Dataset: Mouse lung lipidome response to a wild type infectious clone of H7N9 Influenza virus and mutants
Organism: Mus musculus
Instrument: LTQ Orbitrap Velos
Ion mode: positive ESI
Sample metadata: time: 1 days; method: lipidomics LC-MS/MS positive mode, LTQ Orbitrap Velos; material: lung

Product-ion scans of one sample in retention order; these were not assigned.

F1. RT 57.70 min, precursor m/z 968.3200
      Mass  rel. int.
---------------------
   281.992         21
   343.037         34
   355.094        100
   356.035         27
   357.068         44
   429.093         70
   430.102         87
   431.191         54
   447.119         21
   503.021         23
   505.346         30
   890.287         30
   891.276         47
   905.279         56

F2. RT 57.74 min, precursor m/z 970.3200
      Mass  rel. int.
---------------------
   341.091         34
   355.097         29
   357.094         26
   358.201         27
   373.180         25
   429.171         34
   430.148         77
   431.172         40
   432.180         82
   433.200         36
   892.282         29
   893.233         65
   907.372        100
   952.026         29

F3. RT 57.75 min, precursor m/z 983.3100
      Mass  rel. int.
---------------------
   281.209         48
   310.255         39
   327.267         49
   377.349         46
   729.260         37
   741.815         48
   804.400         40
   811.059         47
   885.977         41
   904.056         80
   925.036         72
   937.917         42
   939.131         60
   964.750        100

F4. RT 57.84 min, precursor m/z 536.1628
      Mass  rel. int.
---------------------
   149.045         56
   167.056         13
   221.085         11
   223.064         10
   239.095          6
   252.269         10
   281.052         72
   299.062        100
   326.966          6
   341.018         10
   344.977         23
   359.029         15
   415.037         44
   518.533          5

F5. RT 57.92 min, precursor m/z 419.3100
      Mass  rel. int.
---------------------
    85.112         15
   127.049         51
   141.125          4
   148.921         14
   261.100          9
   275.039        100
   279.069          4
   289.136          7
   293.089         30
   320.261          3
   321.308          8
   361.194          4
   377.109          5
   401.301         19

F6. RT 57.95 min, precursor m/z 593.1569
      Mass  rel. int.
---------------------
   237.240          4
   255.204          6
   263.245          4
   265.267          7
   283.266          4
   311.242         18
   313.305         13
   337.297         15
   339.309         22
   501.509         24
   519.533          9
   574.875          7
   575.579        100
   576.470          4

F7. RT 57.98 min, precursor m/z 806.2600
      Mass  rel. int.
---------------------
   163.061          3
   184.074         14
   223.064          3
   237.080        100
   238.080         27
   239.076         25
   311.099          6
   312.099          2
   313.096          3

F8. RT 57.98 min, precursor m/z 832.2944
      Mass  rel. int.
---------------------
    95.086          4
   100.114          3
   109.101          4
   125.000          5
   146.982         58
   184.073        100
   185.078          6
   237.080         15
   281.052          4
   285.011          4
   341.304          6
   355.066          4
   648.569          5
   649.516         30

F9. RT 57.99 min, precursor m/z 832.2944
      Mass  rel. int.
---------------------
   184.079          6
   237.103          2
   355.079          5
   647.636          7
   649.621         15
   691.712          3
   755.158         13
   772.528         14
   773.563        100
   774.652          2
   813.818          4
   814.697          4

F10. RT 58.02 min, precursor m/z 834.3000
      Mass  rel. int.
---------------------
   184.012          8
   355.079          4
   371.196          3
   445.170          2
   649.668          4
   651.598         17
   757.322          3
   774.571         19
   775.564        100
   776.515          3
   791.503          3

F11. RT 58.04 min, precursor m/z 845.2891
      Mass  rel. int.
---------------------
   184.072         24
   580.500          4
   661.740         11
   663.648         12
   704.764          6
   705.672        100
   723.618          6
   785.638          6
   786.731         34
   787.669         52
   802.562          4
   803.662          4
   827.936         11
   828.828         11

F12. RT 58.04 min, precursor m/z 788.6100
      Mass  rel. int.
---------------------
   183.986        100
   184.989         25
   185.978          5
   729.447          3
   745.536         11
   788.605          3

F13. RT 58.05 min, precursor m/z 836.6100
      Mass  rel. int.
---------------------
   184.013         79
   651.581        100
   652.580         12
   653.560          5
   775.651          7
   776.580         70
   777.561         29
   778.682          8
   836.619          2

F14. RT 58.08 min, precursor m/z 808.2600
      Mass  rel. int.
---------------------
   146.982         27
   163.060          4
   184.073         52
   185.077          3
   237.079        100
   238.080         46
   239.076         69
   240.078         13
   241.072          5
   311.099          4
   313.096          6
   603.535         11
   625.516         26
   749.505          5

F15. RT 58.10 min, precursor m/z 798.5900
      Mass  rel. int.
---------------------
   183.958         35
   184.997          7
   655.618          8
   656.641         17
   657.594        100
   658.364          4
   675.637          5
   738.563         10
   739.507         10
   755.524         42
   798.600         10

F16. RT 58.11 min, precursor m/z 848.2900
      Mass  rel. int.
---------------------
   183.995         91
   517.402         13
   706.982         16
   707.642        100
   767.760         11
   785.810         13
   787.672         13
   788.572         65
   789.610         49
   792.896         15
   803.622         22
   830.047         23
   830.807         22
   831.807         12

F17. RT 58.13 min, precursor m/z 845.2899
      Mass  rel. int.
---------------------
   184.044         21
   660.666         18
   661.965         10
   703.797         11
   704.678         11
   784.612          9
   785.676        100
   786.686         79
   789.477         10
   801.054          8
   801.667         11
   802.643         15
   826.722         14
   827.736         24

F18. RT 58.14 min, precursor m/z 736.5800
      Mass  rel. int.
---------------------
   125.000          3
   184.074        100
   185.077         23
   186.078         11

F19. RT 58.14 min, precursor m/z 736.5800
      Mass  rel. int.
---------------------
   184.017        100
   185.005         30
   185.985         13

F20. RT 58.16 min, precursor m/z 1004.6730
      Mass  rel. int.
---------------------
   219.151         29
   384.130         20
   494.260         11
   550.304         24
   602.352         14
   618.253         16
   640.264         11
   730.574         12
   786.510         56
   834.641         32
   836.635         10
   892.629         12
   948.630        100
   986.704         28

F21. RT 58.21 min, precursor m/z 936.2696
      Mass  rel. int.
---------------------
   281.063         53
   325.127         22
   341.093         63
   355.089        100
   371.079         49
   429.085         77
   445.162         69
   519.222         19
   628.615         17
   749.639         29
   876.538         17
   877.590         35
   917.757         32
   918.749         41

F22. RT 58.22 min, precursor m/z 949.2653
      Mass  rel. int.
---------------------
   491.731         29
   661.497         37
   804.790         39
   809.183         30
   818.896         26
   830.925         27
   864.540         26
   866.595         30
   889.790         43
   891.851         29
   906.686         27
   930.948         64
   931.830        100
   932.870         34

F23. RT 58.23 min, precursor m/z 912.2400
      Mass  rel. int.
---------------------
   149.045         22
   281.051         30
   285.010         53
   286.009         28
   287.007         36
   301.058         26
   343.016         26
   355.070         73
   356.071         57
   357.068        100
   358.069         29
   359.037         30
   360.031         24
   361.026         44

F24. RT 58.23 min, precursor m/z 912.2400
      Mass  rel. int.
---------------------
   281.088         52
   283.121         42
   343.025         42
   356.041         42
   357.037         70
   371.092         50
   372.114         53
   373.123        100
   431.070         55
   445.109         46
   446.112         46
   447.144         97
   448.213         41
   449.175         45

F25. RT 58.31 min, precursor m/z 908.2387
      Mass  rel. int.
---------------------
   149.045         11
   167.056          3
   223.064         13
   225.043         10
   266.999          7
   281.051         25
   285.010         41
   299.062         31
   341.018         22
   355.070        100
   359.029         38
   371.099          4
   415.035          3
   429.089          9

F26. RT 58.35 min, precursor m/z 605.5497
      Mass  rel. int.
---------------------
   135.021          3
   151.066          2
   165.090          2
   247.157          7
   249.163          3
   264.243          2
   265.162         36
   265.769          2
   267.187         14
   321.258          6
   531.596          6
   549.490          2
   587.688          3
   605.541        100

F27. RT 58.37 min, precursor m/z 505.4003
      Mass  rel. int.
---------------------
   281.111         17
   282.183         10
   283.072         18
   343.127          7
   413.318          7
   417.193         14
   445.395         16
   446.359         10
   447.436         16
   460.345         40
   487.425        100
   488.402         19
   489.190          8
   497.126         16

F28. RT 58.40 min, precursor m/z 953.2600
      Mass  rel. int.
---------------------
   319.148         31
   429.181         27
   430.195         33
   589.850         28
   644.796         28
   773.759         25
   792.577         35
   799.746         27
   807.812         55
   817.616         38
   826.609         28
   891.846         25
   934.842         61
   936.182        100

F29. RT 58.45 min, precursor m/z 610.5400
      Mass  rel. int.
---------------------
   149.045         10
   221.085         20
   239.095         11
   281.052         11
   283.264         14
   285.010         10
   299.063         14
   311.296          2
   355.071        100
   400.986          6
   415.038          9
   418.996          4
   489.055          3

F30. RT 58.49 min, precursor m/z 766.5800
      Mass  rel. int.
---------------------
   184.055         10
   280.311          2
   361.305          8
   378.291        100
   378.976          7
   389.337         42
   392.309          4
   406.358         38
   625.600         30
   707.580         80
   708.366          4
   723.508          8
   748.645         24

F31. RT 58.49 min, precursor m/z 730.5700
      Mass  rel. int.
---------------------
    97.101          5
   184.074         71
   306.279          4
   337.274         14
   338.278         23
   339.288         20
   340.294         25
   341.296         16
   365.306          7
   366.309         14
   367.312          9
   392.290          4
   393.298          4
   589.556        100

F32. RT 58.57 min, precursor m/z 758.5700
      Mass  rel. int.
---------------------
   183.998        100
   281.023          6
   294.350          3
   429.088          3
   503.151          6
   574.523          5
   575.497          4
   596.628         13
   617.623         23
   660.587          4
   697.619          4
   698.558         45
   699.545         42
   740.673          5

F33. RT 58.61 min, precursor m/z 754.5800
      Mass  rel. int.
---------------------
   362.323          6
   363.357         22
   364.299         65
   365.304         11
   388.302          4
   390.330         21
   391.393         31
   392.318         73
   393.281         24
   394.321         13
   613.595        100
   614.461          5
   695.502          9
   736.616         30

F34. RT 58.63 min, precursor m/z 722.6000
      Mass  rel. int.
---------------------
   184.074        100
   185.077         26
   186.078         11
   598.555         13

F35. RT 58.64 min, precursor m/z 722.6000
      Mass  rel. int.
---------------------
   183.991        100
   184.990         29
   185.977         13
   598.562         93

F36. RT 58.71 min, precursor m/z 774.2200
      Mass  rel. int.
---------------------
   184.007         96
   237.030        100
   311.072         15
   355.071         16
   371.098         18
   385.231          8
   390.239          9
   429.027          7
   631.679          8
   632.608         79
   633.594         39
   650.602         54
   651.529         11
   731.536        100

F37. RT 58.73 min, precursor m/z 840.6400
      Mass  rel. int.
---------------------
   184.003        100
   184.993         20
   185.989          5
   556.331          2
   655.618         12
   742.691          2
   780.652          5
   781.670          6
   782.618          2
   822.762          3

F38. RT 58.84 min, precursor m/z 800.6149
      Mass  rel. int.
---------------------
   184.029         63
   184.887          2
   414.271          7
   507.339          3
   657.690          3
   658.596          3
   659.616         31
   677.619         10
   740.642          3
   741.574          6
   756.600          9
   757.588        100
   758.660          5
   782.815          4

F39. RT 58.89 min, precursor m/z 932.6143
      Mass  rel. int.
---------------------
   286.980         14
   627.610         49
   768.700         13
   812.838         12
   832.766         12
   834.976         12
   851.975         17
   869.726         51
   872.647         37
   873.678         15
   887.818         29
   896.543         32
   900.602         11
   914.677        100

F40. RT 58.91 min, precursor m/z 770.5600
      Mass  rel. int.
---------------------
   184.015         20
   628.700          7
   629.594        100
   630.555          2
   710.587         23
   711.554         20
   726.547          7
   727.527          7

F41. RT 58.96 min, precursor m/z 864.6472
      Mass  rel. int.
---------------------
   184.019        100
   490.418          3
   679.603         24
   760.678          3
   777.552          6
   782.619         21
   804.503          4
   805.624         10
   806.581          2
   846.637         10

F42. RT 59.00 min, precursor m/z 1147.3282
      Mass  rel. int.
---------------------
   281.077          7
   341.072         13
   342.142          8
   355.142         37
   356.118          9
   357.159         11
   371.178          7
   429.137         25
   430.104         11
   431.098         11
   503.107         10
  1097.316          7
  1112.443         25
  1113.263        100

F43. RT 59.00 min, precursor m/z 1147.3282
      Mass  rel. int.
---------------------
   281.007         11
   341.030          7
   355.058         22
   356.041         11
   371.157          5
   429.073         21
   430.062         18
   445.108          7
   446.141          6
   503.076          8
   504.094          6
  1096.334          5
  1110.815          7
  1112.274        100

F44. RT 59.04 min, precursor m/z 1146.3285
      Mass  rel. int.
---------------------
   266.903          6
   281.018         16
   325.066          4
   341.030         19
   355.035         44
   371.158         14
   429.016         59
   445.089         11
   503.204         24
   577.246          4
   651.289          4
  1094.639          5
  1110.812         55
  1111.423        100

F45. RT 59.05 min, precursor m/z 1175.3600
      Mass  rel. int.
---------------------
   267.031         14
   281.071         35
   325.011         14
   341.009         34
   355.136         71
   356.092         23
   357.109         40
   371.125         20
   373.102         18
   429.036        100
   430.014         50
   431.055         34
   505.095         21
  1113.320         42

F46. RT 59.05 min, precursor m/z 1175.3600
      Mass  rel. int.
---------------------
   281.130         26
   341.098         29
   342.119         16
   355.107         63
   356.084         34
   371.121         25
   429.104        100
   430.173         55
   445.143         14
   446.214         14
   503.223         18
   504.209         15
  1111.628         18
  1112.330         42

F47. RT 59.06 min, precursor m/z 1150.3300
      Mass  rel. int.
---------------------
   280.958          6
   340.943          6
   342.965          4
   355.145         17
   356.071          9
   357.100         11
   429.090         11
   430.085          9
   431.012         14
   432.103          6
   504.116          4
   505.160          5
  1113.661          7
  1115.120        100

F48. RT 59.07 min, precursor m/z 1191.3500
      Mass  rel. int.
---------------------
   445.216        100
   647.794         65
   684.614         51
   762.562         81
   766.724         63
   768.476         29
   784.583         81
   789.960         55
   824.460         67
   832.100         33
   869.150         38
   878.761        100
   921.649         64
  1024.570         30

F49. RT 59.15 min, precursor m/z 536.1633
      Mass  rel. int.
---------------------
   147.066          4
   149.045         62
   167.056         14
   221.084         13
   223.064         10
   225.043          5
   239.095          6
   281.052         75
   299.062        100
   326.966          7
   341.018          9
   344.977         27
   359.029         17
   415.037         33

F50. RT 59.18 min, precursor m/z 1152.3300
      Mass  rel. int.
---------------------
   125.151         57
   142.931         53
   190.998         76
   460.373         63
   532.581         61
   612.089         65
   650.576        100
   714.702         67
   723.927         74
   890.240         63
  1137.231         91
  1148.335         59
  1148.420         63

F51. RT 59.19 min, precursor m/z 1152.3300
      Mass  rel. int.
---------------------
   343.012          6
   355.071          5
   356.114          9
   357.003          6
   357.982          7
   430.079          6
   431.114         13
   432.055          9
   433.104          5
   434.138          6
   507.169          5
  1115.517          6
  1117.124        100

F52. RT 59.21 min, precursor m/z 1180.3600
      Mass  rel. int.
---------------------
   343.032         27
   355.128         41
   356.060         51
   357.051         82
   357.989         59
   359.186         32
   429.213         53
   430.098         25
   431.120         98
   432.090         57
   433.149         26
   506.145         27
  1116.193         41
  1117.301        100

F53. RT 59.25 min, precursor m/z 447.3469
      Mass  rel. int.
---------------------
    85.078         17
    99.110         15
   141.060         66
   148.979          5
   167.048          2
   287.868          3
   289.092        100
   307.160         34
   431.103         12

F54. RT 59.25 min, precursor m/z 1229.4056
      Mass  rel. int.
---------------------
   385.691         42
   626.360         45
   633.437         50
   768.631         48
   784.703         29
   785.680         11
   811.736        100
   819.598         47
  1087.826         93
  1112.859         26
  1193.211         13
  1198.967         50
  1200.456         27
  1210.958         54

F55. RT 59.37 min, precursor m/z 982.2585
      Mass  rel. int.
---------------------
   250.861         17
   267.007         38
   281.037         54
   281.993         21
   297.037         18
   340.952         48
   355.096         65
   371.042        100
   415.128         13
   429.121         64
   445.128         90
   503.201         20
   519.123         31
   964.678         21

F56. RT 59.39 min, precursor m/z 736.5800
      Mass  rel. int.
---------------------
   125.000          3
   184.074        100
   185.077         26
   186.078         11

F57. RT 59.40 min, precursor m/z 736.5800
      Mass  rel. int.
---------------------
   184.013        100
   185.002         30
   185.990         11
   294.274          2

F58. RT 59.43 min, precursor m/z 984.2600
      Mass  rel. int.
---------------------
   266.992         29
   281.164         50
   343.040         27
   355.079         76
   356.078         41
   371.049        100
   372.153         49
   373.123         63
   429.170         68
   430.263         33
   445.199         79
   447.207         45
   965.766         24
   966.762         42

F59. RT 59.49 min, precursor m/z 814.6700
      Mass  rel. int.
---------------------
   183.975        100
   185.017         16
   186.013          7
   629.600         16
   673.549          5
   753.638          3
   754.562         12
   755.573          6
   771.641          7
   795.762          6
   796.688         11
   814.677          4

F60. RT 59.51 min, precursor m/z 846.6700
      Mass  rel. int.
---------------------
   183.976         46
   562.234         10
   564.343         11
   661.650        100
   663.521         13
   705.599         95
   786.795         15
   787.577         85
   788.729         16
   801.764         13
   803.576         25
   828.624         41
   829.623         15
   846.674         23

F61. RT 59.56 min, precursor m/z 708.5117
      Mass  rel. int.
---------------------
   184.073         16
   185.077          3
   439.203          3
   495.267         61
   551.329        100
   607.392         67
   663.454         16

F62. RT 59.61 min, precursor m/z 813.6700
      Mass  rel. int.
---------------------
   183.992        100
   184.991         16
   185.964          3
   628.559          5
   629.543          8
   630.619          3
   752.728          7
   753.567         47
   754.540         20
   794.683          7
   795.688         12

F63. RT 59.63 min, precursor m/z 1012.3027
      Mass  rel. int.
---------------------
   280.982         16
   355.138         28
   371.090          9
   429.032         47
   445.301         12
   503.176         48
   519.156          9
   900.616         21
   955.662         34
   956.556        100
   962.272         14
   963.313         61
   977.329         22
   994.119         16

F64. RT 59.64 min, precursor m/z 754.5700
      Mass  rel. int.
---------------------
   362.288          3
   363.278         27
   364.234         39
   365.237          7
   390.296         10
   391.347         17
   392.270        100
   393.239         14
   394.264          7
   571.470          2
   613.573         48
   695.499         17
   736.612         25

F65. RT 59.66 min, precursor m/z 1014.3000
      Mass  rel. int.
---------------------
   341.056         25
   355.113         35
   371.105         25
   429.208         38
   430.236         37
   431.188         45
   503.243         35
   504.203         38
   505.172         41
   810.723         32
   964.828         70
   965.438        100
   979.278         45
   996.302         24

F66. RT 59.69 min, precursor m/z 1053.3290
      Mass  rel. int.
---------------------
   603.703         18
   714.186         18
   733.694         18
   751.633         17
   771.497         23
   785.090         17
   810.703         37
   978.978         20
   992.070         18
   993.833         35
  1017.785         20
  1034.850         31
  1035.940        100
  1037.017         24

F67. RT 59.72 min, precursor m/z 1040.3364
      Mass  rel. int.
---------------------
   266.983         10
   281.084         48
   325.093          9
   340.943         30
   355.052         33
   371.054         24
   415.192          8
   429.139        100
   445.053         14
   503.122         81
   518.981          8
   962.296          7
   963.340         46
   977.358         19

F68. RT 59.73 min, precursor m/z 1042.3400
      Mass  rel. int.
---------------------
   281.121         47
   341.202         21
   355.057         33
   356.207         25
   357.169         45
   429.182         72
   430.080         38
   431.182         32
   445.282         39
   503.253         58
   504.395         32
   505.269         42
   965.191        100
   979.256         36

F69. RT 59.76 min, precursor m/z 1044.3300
      Mass  rel. int.
---------------------
   281.114         36
   355.027         31
   356.184         40
   357.111         42
   429.175         34
   430.138         40
   431.089         66
   447.365         24
   505.161         47
   506.186         41
   507.146         43
   967.211        100
   981.015         43
  1013.957         17

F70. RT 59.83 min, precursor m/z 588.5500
      Mass  rel. int.
---------------------
   100.112          3
   166.839          2
   195.226          2
   250.253         13
   262.253        100
   269.253          2
   280.264         17
   283.260          3
   326.347          2
   477.708          2
   522.039          2
   539.318          2
   570.570          2
   578.887          3

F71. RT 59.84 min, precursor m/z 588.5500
      Mass  rel. int.
---------------------
   262.224         71
   313.282         26
   314.272         38
   315.316         35
   507.323          3
   525.489          8
   528.737          5
   543.531          4
   552.652          8
   553.565         86
   558.639         12
   569.923          6
   570.645        100
   571.517         62

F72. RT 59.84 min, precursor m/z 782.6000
      Mass  rel. int.
---------------------
    95.086          5
   146.982         20
   184.074        100
   264.269          4
   294.316          5
   295.319          6
   389.307         15
   390.310         28
   391.313         20
   393.297          6
   577.520          7
   598.554          6
   599.503          9
   599.560         11

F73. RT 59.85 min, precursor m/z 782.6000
      Mass  rel. int.
---------------------
   184.030         15
   389.319         23
   390.323         39
   391.326         28
   392.299         78
   393.289        100
   394.287         52
   599.547         12
   602.661          6
   641.607         77
   722.635         47
   723.555         98
   763.597          9
   764.621         34

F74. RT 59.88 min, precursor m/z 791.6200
      Mass  rel. int.
---------------------
   125.000          4
   184.074        100
   185.077         31
   186.078         20
   187.082          2

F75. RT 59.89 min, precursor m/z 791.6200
      Mass  rel. int.
---------------------
   184.017        100
   185.018         35
   186.029         24
   186.945          3
   649.584          2
   650.589         11
   732.655          4
   747.675          3
   748.605         11
   773.602          2

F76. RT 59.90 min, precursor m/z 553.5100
      Mass  rel. int.
---------------------
   123.032         11
   124.040          5
   125.071          6
   137.016         10
   138.030          5
   139.072          3
   151.089          8
   165.098          6
   221.165         10
   222.151         11
   239.181        100
   240.180         96
   241.175         12

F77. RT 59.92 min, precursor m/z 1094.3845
      Mass  rel. int.
---------------------
   543.424         25
   589.728         27
   744.580         26
   807.331         44
   912.126         31
  1013.281         49
  1032.054         42
  1032.986         23
  1033.913         67
  1035.027         39
  1050.090         42
  1059.466         37
  1075.958         86
  1077.142        100

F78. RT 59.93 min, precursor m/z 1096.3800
      Mass  rel. int.
---------------------
   494.714         34
   672.684         43
   697.395         71
   702.882         33
   787.146         42
   810.796         84
   926.994         39
   961.025         30
   998.993         31
  1008.827         40
  1051.084         39
  1077.911         39
  1079.173        100
  1079.823         30

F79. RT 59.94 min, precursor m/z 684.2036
      Mass  rel. int.
---------------------
   149.045         31
   167.056          7
   221.085         36
   225.043         30
   239.096         18
   281.052         12
   285.010         21
   299.063         16
   341.019         62
   355.071         59
   359.030        100
   400.986         11
   418.996          7
   429.090         35

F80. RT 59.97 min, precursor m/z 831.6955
      Mass  rel. int.
---------------------
   184.022        100
   385.273          8
   386.307          8
   446.337         39
   447.354         36
   690.619          4
   771.627          4
   772.576          6
   773.646          4
   787.757          3
   788.631          2
   812.721          3
   813.722         18

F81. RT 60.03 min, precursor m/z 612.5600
      Mass  rel. int.
---------------------
   313.233         77
   313.858          5
   339.234         66
   339.857          4
   355.048          6
   356.058          4
   357.042         10
   577.531         84
   578.160          4
   594.778         12
   595.538        100
   596.220          4

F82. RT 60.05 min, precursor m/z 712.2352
      Mass  rel. int.
---------------------
   104.031          5
   107.990          4
   128.970          4
   130.011          5
   229.745          4
   266.284        100
   268.710          4
   294.316         51
   330.796          4
   355.075          5
   364.362          4
   401.714          5
   510.308          4
   561.186          5

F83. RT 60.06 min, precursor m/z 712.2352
      Mass  rel. int.
---------------------
   266.218        100
   294.338         90
   429.013         51
   448.348          8
   588.733          8
   593.156         19
   613.600         22
   614.505          7
   651.562          8
   666.545         12
   667.510          9
   693.860         26
   694.609         12
   695.287         14

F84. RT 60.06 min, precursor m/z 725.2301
      Mass  rel. int.
---------------------
   109.944          5
   120.967         10
   146.982        100
   164.007         14
   364.269          7
   387.105          5
   410.500          6
   433.929          7
   542.495         14
   548.960          5
   568.332          8
   579.536         36
   601.517         27
   682.486         12

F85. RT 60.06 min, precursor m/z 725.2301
      Mass  rel. int.
---------------------
   361.292         16
   362.337          7
   364.317         36
   365.275         26
   579.670         10
   600.602         16
   601.588        100
   627.692         16
   666.628         15
   680.489         14
   681.547         33
   682.640         17
   706.584          7
   707.606         13

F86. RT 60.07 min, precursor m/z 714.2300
      Mass  rel. int.
---------------------
   266.315         37
   267.274         27
   283.288         88
   295.303         24
   309.302        100
   429.297         23
   430.179         30
   431.176         36
   440.357         21
   671.435         25
   675.719         20
   695.797         23
   696.691         90
   697.684         48

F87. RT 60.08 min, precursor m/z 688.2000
      Mass  rel. int.
---------------------
   149.045         55
   221.085         37
   223.081         28
   225.043         28
   227.039         23
   287.007         28
   343.016         59
   344.016         25
   357.068         41
   359.032         35
   360.029         38
   361.027        100
   362.027         45
   363.024         44

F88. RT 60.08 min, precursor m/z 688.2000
      Mass  rel. int.
---------------------
   341.061          7
   342.052          7
   342.971         16
   344.999          7
   355.044          8
   357.017         21
   358.047          9
   359.010         10
   429.061         14
   430.086         27
   431.065        100
   432.042         58
   433.073         93
   671.595         12

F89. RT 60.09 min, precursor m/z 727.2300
      Mass  rel. int.
---------------------
   364.336         55
   365.357         22
   586.488         20
   602.590         47
   603.546         19
   607.757         33
   629.518         47
   666.632         15
   667.566         14
   682.668         28
   683.566        100
   684.621         80
   708.768         22
   709.734         43

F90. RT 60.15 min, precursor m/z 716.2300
      Mass  rel. int.
---------------------
   183.994         42
   284.333         14
   309.300         18
   310.237         13
   364.314         52
   378.262        100
   431.178         14
   575.538         76
   609.385         15
   653.597         15
   656.641         13
   697.740         42
   698.668         59
   699.581         29

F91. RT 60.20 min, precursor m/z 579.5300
      Mass  rel. int.
---------------------
   135.027          3
   239.173         10
   240.173         10
   241.247          4
   247.209          4
   248.185          5
   265.203         18
   266.205         24
   267.200          9
   314.232          5
   315.219          3
   322.241          4
   505.523          3
   579.531        100
